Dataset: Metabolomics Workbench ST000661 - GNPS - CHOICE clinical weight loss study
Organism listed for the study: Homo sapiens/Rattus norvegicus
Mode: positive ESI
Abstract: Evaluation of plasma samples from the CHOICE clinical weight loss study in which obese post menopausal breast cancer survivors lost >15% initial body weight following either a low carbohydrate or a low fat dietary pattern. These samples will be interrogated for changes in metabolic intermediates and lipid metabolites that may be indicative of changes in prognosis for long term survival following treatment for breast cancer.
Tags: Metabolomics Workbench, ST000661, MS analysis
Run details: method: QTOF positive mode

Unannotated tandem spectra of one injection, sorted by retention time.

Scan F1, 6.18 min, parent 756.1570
184.0739 <999>

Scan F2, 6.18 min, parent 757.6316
124.9983 <47>; 166.0636 <20>; 184.0733 <999>; 185.0761 <107>; 496.3341 <28>

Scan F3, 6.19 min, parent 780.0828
184.0764 <310>; 185.0760 <47>; 504.3437 <77>; 758.5636 <999>; 759.5770 <642>

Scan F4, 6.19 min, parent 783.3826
125.0004 <47>; 184.0739 <999>; 185.0762 <123>; 781.0862 <43>

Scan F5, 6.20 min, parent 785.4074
86.0987 <23>; 125.0006 <39>; 184.0739 <999>; 185.0753 <314>; 186.0771 <134>; 187.0839 <21>; 782.1061 <27>; 783.1344 <32>; 783.5562 <20>; 783.5892 <34>

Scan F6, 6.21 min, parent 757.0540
184.0734 <999>

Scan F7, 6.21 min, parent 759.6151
86.0987 <38>; 125.0003 <101>; 184.0734 <999>; 184.8558 <63>; 184.9686 <26>; 185.0754 <370>; 496.3390 <22>; 497.3424 <31>; 757.1646 <127>

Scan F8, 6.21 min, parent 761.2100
86.0984 <25>; 125.0006 <59>; 184.0733 <999>; 185.0760 <302>; 186.0775 <124>; 759.5765 <32>

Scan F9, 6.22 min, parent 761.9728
86.0976 <22>; 125.0003 <48>; 184.0732 <999>; 185.0762 <424>; 186.0773 <308>; 187.0801 <41>; 759.1589 <20>; 759.1885 <22>

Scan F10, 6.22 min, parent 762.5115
124.9991 <32>; 184.0730 <999>; 185.0762 <470>; 186.0777 <436>; 187.0806 <136>; 759.1759 <45>; 760.1562 <32>; 760.1866 <34>

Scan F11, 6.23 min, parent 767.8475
125.0028 <20>; 184.0738 <777>; 185.0769 <83>; 624.5071 <199>; 625.5081 <42>; 626.5136 <471>; 758.5694 <960>; 759.5726 <999>

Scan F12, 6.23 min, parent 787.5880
184.0715 <212>; 185.0753 <54>; 185.0942 <26>; 186.0795 <106>; 187.0758 <29>; 598.4828 <12>; 785.1136 <92>; 787.5970 <999>

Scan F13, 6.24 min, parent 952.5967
184.0739 <130>; 758.5691 <999>; 952.5968 <151>

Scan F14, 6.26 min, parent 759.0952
86.0993 <38>; 125.0010 <81>; 184.0743 <999>; 756.1661 <48>

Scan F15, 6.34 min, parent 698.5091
133.1070 <46>; 266.3036 <64>; 335.2375 <72>; 335.2623 <999>; 337.2778 <217>; 362.2437 <300>; 364.2561 <73>; 364.2810 <151>; 557.4989 <47>; 698.5002 <943>

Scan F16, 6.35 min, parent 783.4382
125.0003 <31>; 166.0657 <22>; 184.0735 <999>; 185.0760 <101>; 497.3453 <28>; 780.5574 <21>; 781.1302 <21>; 781.5630 <21>

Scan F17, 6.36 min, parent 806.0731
184.0731 <999>; 185.0849 <64>; 503.3325 <106>; 601.5221 <116>; 623.5013 <531>; 747.4894 <259>; 784.6002 <639>; 785.5745 <199>; 806.0647 <436>

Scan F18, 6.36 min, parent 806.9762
125.0002 <46>; 146.9803 <126>; 184.0731 <999>; 601.5184 <175>; 623.5020 <960>; 747.4920 <928>; 748.5733 <91>; 804.0339 <39>

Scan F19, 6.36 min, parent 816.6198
184.0726 <463>; 502.3108 <28>; 601.5239 <23>; 675.5504 <36>; 758.5706 <999>

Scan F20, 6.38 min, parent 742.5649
184.0728 <94>; 313.2801 <86>; 314.2813 <62>; 599.5051 <77>; 600.5103 <129>; 601.5112 <999>

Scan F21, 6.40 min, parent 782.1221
166.0694 <72>; 184.0751 <999>; 185.0755 <38>

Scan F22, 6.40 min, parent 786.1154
86.0989 <24>; 125.0007 <53>; 184.0742 <999>; 185.0767 <177>; 783.0924 <45>

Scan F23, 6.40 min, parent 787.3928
86.0984 <21>; 125.0005 <62>; 184.0740 <999>; 185.0763 <360>; 186.0783 <172>; 772.5895 <38>; 784.0906 <28>; 785.0926 <27>

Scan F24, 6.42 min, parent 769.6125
95.0887 <21>; 184.0734 <876>; 185.0772 <118>; 186.0779 <79>; 579.5220 <81>; 580.5405 <999>; 626.5255 <67>; 626.5551 <24>; 627.5256 <36>; 628.5228 <320>; 710.5328 <26>; 752.5441 <106>

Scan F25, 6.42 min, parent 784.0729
125.0010 <66>; 184.0734 <999>; 185.0782 <56>; 496.3366 <45>; 781.1447 <26>; 782.0925 <71>; 782.1311 <65>

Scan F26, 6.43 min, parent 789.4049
125.0010 <76>; 184.0746 <895>; 184.0904 <401>; 185.0785 <999>; 186.0820 <413>; 186.0994 <185>; 187.0817 <139>; 506.3670 <229>; 604.5332 <375>; 730.4866 <459>; 784.5920 <380>; 785.5900 <285>; 787.5762 <286>

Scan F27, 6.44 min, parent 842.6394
184.0732 <156>; 784.5818 <999>; 842.6317 <167>

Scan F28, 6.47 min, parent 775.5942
124.9990 <15>; 184.0736 <264>; 185.0772 <62>; 186.0782 <50>; 339.2804 <8>; 387.2793 <7>; 388.3002 <9>; 520.3271 <12>; 526.3218 <16>; 625.5248 <23>; 634.5214 <7>; 766.5764 <32>; 773.1125 <7>; 775.5925 <999>

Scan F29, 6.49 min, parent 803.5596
86.0999 <16>; 184.0723 <86>; 478.3393 <25>; 528.3474 <155>; 763.4473 <31>; 803.5629 <999>

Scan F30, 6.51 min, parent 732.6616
125.0004 <37>; 184.0738 <999>; 185.0764 <210>; 714.5955 <42>; 730.2922 <33>

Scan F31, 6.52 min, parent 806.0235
125.0038 <45>; 184.0746 <999>; 185.0767 <60>; 785.5764 <142>; 796.5866 <210>

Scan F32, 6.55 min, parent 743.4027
124.9997 <40>; 184.0740 <999>; 185.0775 <110>; 502.3311 <33>; 601.5210 <72>; 602.5201 <235>; 734.5716 <46>; 741.2220 <29>

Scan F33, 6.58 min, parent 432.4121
57.0738 <120>; 69.0723 <60>; 85.1039 <22>; 137.0961 <51>; 137.1079 <66>; 165.0921 <999>; 166.0952 <388>; 195.0332 <45>; 238.0864 <74>; 415.2589 <33>

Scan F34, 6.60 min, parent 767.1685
86.1002 <38>; 125.0004 <197>; 166.0636 <89>; 184.0735 <999>; 184.8529 <53>; 341.3075 <43>; 496.3336 <73>; 496.3515 <49>; 504.3470 <47>; 577.5195 <146>; 625.5185 <519>; 625.5675 <39>; 626.5279 <175>; 760.5820 <956>

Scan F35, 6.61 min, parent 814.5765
184.0745 <999>; 185.0779 <596>; 186.0777 <334>; 187.0921 <94>; 629.5391 <291>; 812.0264 <78>; 812.0586 <157>

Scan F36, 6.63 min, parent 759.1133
125.0006 <47>; 184.0733 <999>; 185.0754 <120>; 740.6124 <29>; 756.2180 <26>

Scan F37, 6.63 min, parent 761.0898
86.0989 <43>; 125.0005 <94>; 184.0738 <999>; 184.8551 <20>; 496.3394 <23>; 758.1754 <59>

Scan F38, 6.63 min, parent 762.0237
86.0988 <32>; 125.0005 <75>; 184.0738 <999>; 185.0761 <252>; 759.1702 <49>

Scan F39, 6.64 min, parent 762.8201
86.0986 <32>; 125.0003 <78>; 184.0738 <999>; 185.0762 <519>; 186.0779 <275>; 760.1730 <121>

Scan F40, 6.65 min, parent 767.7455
184.0735 <222>; 185.0773 <33>; 342.3079 <32>; 582.5473 <25>; 625.5182 <76>; 626.5212 <999>

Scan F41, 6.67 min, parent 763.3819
86.0980 <24>; 125.0019 <41>; 184.0737 <999>; 185.0763 <326>; 186.0779 <162>; 497.3598 <22>; 498.3408 <22>; 760.1735 <21>

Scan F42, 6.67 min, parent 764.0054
86.0985 <27>; 125.0004 <46>; 184.0739 <999>; 185.0766 <394>; 186.0782 <286>; 187.0808 <38>; 761.1654 <20>

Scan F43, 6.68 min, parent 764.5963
184.0733 <157>; 185.0769 <67>; 186.0785 <72>; 187.0811 <16>; 579.5350 <444>; 764.5964 <999>

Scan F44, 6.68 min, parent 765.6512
184.0739 <58>; 185.0778 <42>; 186.0782 <58>; 187.0813 <21>; 579.5361 <111>; 580.5377 <999>

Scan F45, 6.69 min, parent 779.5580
184.0753 <24>; 445.2741 <41>; 478.2744 <27>; 478.3272 <107>; 504.3482 <250>; 577.5161 <56>; 577.5391 <40>; 596.5275 <37>; 638.5524 <71>; 651.4360 <67>; 666.2903 <51>; 720.5149 <30>; 777.0790 <40>; 779.5621 <999>

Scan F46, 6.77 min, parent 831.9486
184.0729 <517>; 184.0854 <244>; 185.0725 <105>; 526.3710 <59>; 528.3405 <177>; 648.5644 <294>; 772.5627 <999>; 810.5948 <73>

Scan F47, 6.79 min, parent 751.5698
203.1817 <61>; 292.2990 <88>; 293.3062 <82>; 361.2729 <999>; 362.2780 <953>; 362.3054 <61>; 364.2689 <79>; 387.2947 <98>; 388.2935 <194>; 390.2769 <739>; 391.2805 <610>; 609.5217 <121>; 610.5276 <843>; 733.5441 <288>

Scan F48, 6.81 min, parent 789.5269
125.0008 <37>; 184.0733 <999>; 185.0760 <353>; 186.0777 <219>; 187.0800 <27>; 787.1029 <35>

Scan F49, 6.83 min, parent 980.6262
184.0732 <146>; 786.6012 <999>; 980.6253 <175>

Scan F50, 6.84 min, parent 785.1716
124.9991 <25>; 184.0738 <999>; 185.0771 <43>

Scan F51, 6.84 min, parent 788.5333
125.0002 <41>; 184.0736 <999>; 185.0763 <285>; 186.0775 <100>; 786.1055 <53>

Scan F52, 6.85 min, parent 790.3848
86.0965 <21>; 125.0018 <62>; 184.0730 <999>; 185.0768 <382>; 186.0775 <263>; 187.0806 <24>; 526.3787 <21>; 610.5472 <27>; 786.6259 <27>; 787.6049 <67>; 788.6041 <127>; 788.6406 <24>

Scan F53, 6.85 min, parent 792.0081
184.0755 <999>; 185.0757 <670>; 186.0794 <810>; 187.0800 <302>; 188.0848 <55>; 606.5556 <233>; 651.5296 <982>

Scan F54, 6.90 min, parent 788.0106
86.0986 <22>; 125.0001 <49>; 184.0734 <999>; 185.0760 <167>; 785.1057 <38>

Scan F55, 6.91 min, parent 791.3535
124.9984 <73>; 184.0734 <999>; 185.0773 <165>; 186.0765 <45>; 605.5469 <134>; 606.5453 <67>; 787.5841 <46>; 787.6179 <172>

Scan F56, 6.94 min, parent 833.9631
146.9840 <30>; 184.0731 <240>; 184.0933 <22>; 185.0770 <24>; 648.5554 <40>; 649.5323 <24>; 650.5186 <301>; 650.5696 <41>; 650.6097 <33>; 774.5075 <290>; 774.5644 <50>; 774.5934 <78>; 775.6060 <999>; 808.5866 <37>

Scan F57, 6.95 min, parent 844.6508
184.0735 <193>; 786.5998 <999>

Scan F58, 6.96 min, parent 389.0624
116.9695 <367>; 134.9796 <26>; 195.0365 <999>; 329.0073 <96>; 371.0553 <187>

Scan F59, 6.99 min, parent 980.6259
184.0759 <101>; 786.5987 <999>

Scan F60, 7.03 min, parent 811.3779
125.0006 <40>; 184.0738 <999>; 185.0771 <79>; 603.5546 <29>; 808.5857 <28>; 809.0230 <24>; 809.5980 <24>
